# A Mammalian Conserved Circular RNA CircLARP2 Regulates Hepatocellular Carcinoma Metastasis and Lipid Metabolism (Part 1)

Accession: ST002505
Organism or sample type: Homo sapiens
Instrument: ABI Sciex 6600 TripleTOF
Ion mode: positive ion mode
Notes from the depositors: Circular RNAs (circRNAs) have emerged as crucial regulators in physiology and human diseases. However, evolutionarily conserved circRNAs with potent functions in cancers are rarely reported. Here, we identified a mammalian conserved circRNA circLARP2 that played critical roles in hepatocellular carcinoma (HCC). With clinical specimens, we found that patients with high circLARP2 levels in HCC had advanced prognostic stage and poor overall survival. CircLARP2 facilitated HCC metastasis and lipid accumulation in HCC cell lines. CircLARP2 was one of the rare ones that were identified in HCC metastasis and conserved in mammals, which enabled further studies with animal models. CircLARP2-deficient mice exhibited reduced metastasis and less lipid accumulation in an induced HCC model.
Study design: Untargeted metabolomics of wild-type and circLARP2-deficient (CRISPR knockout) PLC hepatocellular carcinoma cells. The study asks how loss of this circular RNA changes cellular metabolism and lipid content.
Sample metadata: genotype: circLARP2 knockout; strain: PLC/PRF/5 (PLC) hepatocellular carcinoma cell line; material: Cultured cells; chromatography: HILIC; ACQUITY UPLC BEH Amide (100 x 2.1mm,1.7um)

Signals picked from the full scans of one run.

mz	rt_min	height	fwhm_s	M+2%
247.2414	17.47	7.4e6	6	-
614.5859	17.47	7.1e6	4	-
217.1946	17.47	5.9e6	5	-
1220.1258	17.47	4.5e6	4	-
299.2726	17.47	3.6e6	4	-
327.3038	17.47	3.6e6	4	-
205.1946	17.47	3.4e6	6	-
285.2569	17.47	3.3e6	4	-
235.2414	17.47	2.9e6	4	-
588.5413	17.47	2.7e6	5	-
271.2413	17.47	2.5e6	6	-
737.6963	17.47	2.1e6	5	-
231.2101	17.47	2.0e6	4	-
1242.1092	17.48	8.1e6	6	-
233.2258	17.48	8.1e6	6	-
535.4723	17.48	4.6e6	9	-
561.4865	17.48	3.9e6	8	-
1217.0958	17.48	3.3e6	3	-
1216.0926	17.48	2.7e6	4	-
788.6131	17.48	2.1e6	4	-
207.2101	17.48	1.8e6	4	-
261.2571	17.49	5.0e6	5	-
654.5516	17.49	2.9e6	9	-
255.2101	17.49	2.7e6	6	-
664.4559	17.49	2.4e6	8	-
643.5642	17.49	2.3e6	4	-
1289.1854	17.50	1.7e7	5	46
832.7736	17.50	1.3e7	9	-
615.5336	17.50	1.2e7	6	-
1268.1236	17.50	9.9e6	6	45
957.7859	17.50	8.5e6	5	-
1017.9338	17.50	7.9e6	4	38
983.8019	17.50	6.4e6	4	-
587.5388	17.50	6.1e6	8	-
372.3607	17.50	6.0e6	6	-
649.5898	17.50	5.5e6	4	-
961.8259	17.50	4.2e6	8	-
675.5336	17.50	3.9e6	4	-
383.3662	17.50	3.2e6	5	-
562.4893	17.50	2.7e6	6	-
619.5407	17.50	2.6e6	4	-
868.8469	17.50	2.4e6	4	-
818.7573	17.50	2.2e6	3	-
1430.0058	17.50	2.1e6	3	-
894.8606	17.50	1.8e6	2	-
1294.1403	17.51	6.5e6	3	62
251.1999	17.51	2.1e6	14	-
913.7597	17.52	2.4e7	3	21
1004.8614	17.52	2.3e7	4	48
697.5883	17.52	1.5e7	4	-
692.6328	17.52	1.4e7	4	-
1315.2004	17.52	1.1e7	3	43
887.7451	17.52	1.1e7	3	-
919.7692	17.52	1.0e7	4	-
589.5536	17.52	9.0e6	4	-
635.5388	17.52	6.2e6	4	-
939.7741	17.52	6.1e6	2	-
859.7930	17.52	5.9e6	2	-
1321.1598	17.52	4.5e6	2	-
559.5071	17.52	4.1e6	4	-
1093.9580	17.52	3.0e6	3	-
611.5314	17.52	2.3e6	2	-
637.5175	17.52	1.9e6	3	-
940.8303	17.53	2.4e7	5	-
934.8198	17.53	2.4e7	5	-
609.5226	17.53	2.3e7	4	-
936.8345	17.53	2.0e7	3	-
891.7763	17.53	1.6e7	4	-
923.7436	17.53	9.6e6	4	-
599.5019	17.53	7.8e6	10	-
865.7571	17.53	7.4e6	2	-
1067.9418	17.53	5.8e6	4	-
966.8435	17.53	4.7e6	4	-
523.5069	17.53	3.9e6	6	-
896.8059	17.53	3.6e6	4	-
815.7454	17.53	2.8e6	8	-
968.8575	17.53	2.7e6	3	-
651.5327	17.54	1.5e7	4	-
986.9072	17.54	1.1e7	9	-
274.2733	17.54	3.4e6	86	-
625.5170	17.55	1.5e7	6	-
897.7300	17.55	1.2e7	4	37
960.8931	17.56	2.5e7	8	-
859.7710	17.56	2.1e7	6	22
885.7880	17.56	1.9e7	6	43
339.2889	17.56	1.1e7	8	-
972.8944	17.56	9.7e6	11	-
1740.5212	17.56	5.3e6	7	-
1735.5660	17.58	1.8e7	5	69
217.9466	17.58	4.4e6	5	-
256.2630	17.58	2.6e6	7	-
1709.5516	17.59	2.0e7	5	76
1683.5367	17.59	1.2e7	3	69
934.8738	17.59	1.2e7	8	-
1761.5830	17.59	8.7e6	7	90
833.7596	17.59	6.7e6	3	-
871.7142	17.59	5.4e6	8	-
313.2730	17.60	7.4e6	13	-
921.8616	17.60	6.4e6	15	-
907.8416	17.62	1.6e7	8	-
947.8816	17.62	1.2e7	10	-
607.5540	17.62	1.1e7	9	-
881.8177	17.62	7.5e6	7	-
962.8994	17.62	5.7e6	9	-
1715.5122	17.62	4.9e6	7	-
894.7964	17.65	6.9e6	6	-
251.1999	17.65	2.4e6	11	-
884.8045	17.66	2.6e7	6	-
611.5388	17.66	1.1e7	5	-
829.7230	17.66	6.9e6	8	-
923.8255	17.66	5.7e6	2	-
922.8215	17.66	5.7e6	3	-
381.3506	17.66	4.3e6	3	-
654.6175	17.66	4.1e6	3	-
247.2414	17.66	3.2e6	3	-
914.8878	17.66	2.5e6	3	-
832.7735	17.67	2.6e7	6	-
933.7867	17.67	2.4e7	5	-
749.6185	17.67	1.8e7	3	-
806.7578	17.67	1.5e7	5	-
883.7577	17.67	1.3e7	10	-
958.8745	17.67	1.1e7	12	-
868.7769	17.67	5.9e6	3	-
837.7304	17.67	4.1e6	3	-
822.7523	17.67	3.7e6	9	-
889.7596	17.67	3.4e6	6	-
259.2415	17.67	2.7e6	3	-
786.5985	17.67	2.6e6	6	-
340.2922	17.67	2.2e6	4	-
651.5329	17.68	1.2e7	10	-
655.5641	17.68	1.1e7	5	-
1081.9603	17.68	8.4e6	8	-
959.8032	17.68	7.4e6	8	-
585.5229	17.68	4.5e6	4	-
1004.8613	17.68	4.5e6	4	-
240.2680	17.68	3.8e6	3	-
858.7896	17.69	2.3e7	5	-
775.6342	17.69	9.1e6	4	-
843.7382	17.69	5.7e6	8	-
681.5793	17.69	4.1e6	5	-
849.7706	17.69	3.7e6	9	-
874.7844	17.70	7.0e6	9	-
920.8102	17.70	6.9e6	4	-
663.5690	17.70	3.1e6	2	-
287.2725	17.70	2.7e6	4	-
523.4713	17.71	2.8e7	14	6
870.7568	17.71	1.7e7	8	-
637.5544	17.71	1.5e7	5	-
677.5484	17.71	1.4e7	6	-
974.9066	17.71	7.2e6	18	-
941.7892	17.71	6.3e6	8	-
948.8894	17.71	5.9e6	13	-
915.7740	17.71	5.7e6	9	-
965.8699	17.71	4.9e6	6	-
1000.9240	17.71	4.3e6	7	-
899.8090	17.71	3.5e6	4	-
817.7629	17.72	2.6e7	7	25
911.7470	17.72	7.1e6	6	-
873.7923	17.72	6.0e6	6	-
900.8036	17.72	4.3e6	7	-
1708.5737	17.72	4.2e6	3	-
985.8171	17.72	3.5e6	5	-
618.5821	17.72	2.5e6	6	-
791.7466	17.73	2.0e7	6	17
649.5174	17.73	1.8e7	5	-
645.5789	17.73	5.6e6	6	-
960.8370	17.73	4.3e6	5	-
1713.5290	17.73	2.7e6	4	-
1631.4899	17.73	1.9e6	3	-
934.8236	17.74	2.8e7	4	-
782.7578	17.74	2.6e7	5	17
765.7315	17.74	5.0e6	5	-
1681.5537	17.74	3.4e6	3	-
869.7544	17.75	2.8e7	8	-
1006.8769	17.75	2.6e7	6	-
922.7859	17.75	1.7e7	6	-
908.8104	17.75	1.4e7	5	-
962.8507	17.75	9.8e6	8	-
623.5021	17.75	9.8e6	5	-
939.7739	17.75	4.6e6	5	-
937.7597	17.75	4.3e6	5	-
841.7937	17.75	4.0e6	6	-
1687.5154	17.75	3.0e6	4	-
1626.5303	17.75	2.4e6	3	-
1605.4715	17.75	2.3e6	3	-
865.7612	17.76	2.2e7	5	24
888.8367	17.76	2.1e7	6	-
627.5333	17.76	1.6e7	9	-
1032.8935	17.76	1.6e7	5	38
843.7784	17.76	1.4e7	6	25
643.5644	17.76	1.3e7	6	-
653.5487	17.76	1.3e7	7	-
787.7131	17.76	1.3e7	4	-
871.7614	17.76	7.3e6	6	-
947.8017	17.76	6.7e6	4	-
885.7299	17.76	4.1e6	7	-
913.7542	17.76	3.8e6	5	-
522.3551	17.76	3.4e6	5	-
829.7034	17.76	2.8e6	4	-
1011.8337	17.76	2.6e6	4	-
